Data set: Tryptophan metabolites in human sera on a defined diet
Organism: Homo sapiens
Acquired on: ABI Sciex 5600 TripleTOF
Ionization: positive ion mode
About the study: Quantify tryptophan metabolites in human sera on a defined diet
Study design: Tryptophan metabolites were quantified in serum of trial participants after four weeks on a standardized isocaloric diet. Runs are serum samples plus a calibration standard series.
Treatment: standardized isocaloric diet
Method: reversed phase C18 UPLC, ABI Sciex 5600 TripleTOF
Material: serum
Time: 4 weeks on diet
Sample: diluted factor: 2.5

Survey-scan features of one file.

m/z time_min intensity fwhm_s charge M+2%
373.321 15.68 3.9e2 32 - -
155.195 15.68 3.7e2 16 - -
299.295 15.68 3.6e2 21 - -
135.130 15.68 3.4e2 21 - -
457.391 15.68 3.1e2 16 - -
264.450 15.68 3.1e2 16 - -
85.108 15.68 2.8e2 16 - -
221.178 15.68 2.7e2 28 - -
169.213 15.68 2.6e2 16 - -
185.209 15.68 2.5e2 14 - -
205.217 15.68 2.5e2 16 - -
395.377 15.68 2.2e2 16 - -
367.260 15.68 2.2e2 14 - -
255.228 15.68 2.1e2 18 - -
223.268 15.68 2.1e2 14 - -
280.195 15.68 2.0e2 30 - -
375.337 15.68 2.0e2 34 - -
389.390 15.68 2.0e2 21 - -
475.437 15.68 1.9e2 25 - -
235.196 15.68 1.7e2 87 - -
407.221 15.68 1.7e2 14 - -
405.387 15.68 1.7e2 21 - -
97.109 15.68 1.5e2 44 - -
150.146 15.68 1.5e2 11 - -
436.329 15.68 1.5e2 14 - -
419.401 15.68 1.4e2 16 - -
357.191 15.68 1.4e2 21 - -
294.276 15.68 1.3e2 21 - -
311.186 15.68 1.2e2 14 - -
97.072 15.68 1.2e2 9 - -
307.191 15.68 1.1e2 11 - -
309.334 15.72 1.2e3 11 - -
181.177 15.72 1.0e3 16 1 -
195.196 15.72 8.9e2 16 - -
167.160 15.72 6.9e2 18 - -
389.314 15.72 6.7e2 14 - -
200.193 15.72 6.3e2 14 - -
199.227 15.72 6.1e2 16 - -
129.103 15.72 5.8e2 16 - -
191.200 15.72 5.6e2 18 - -
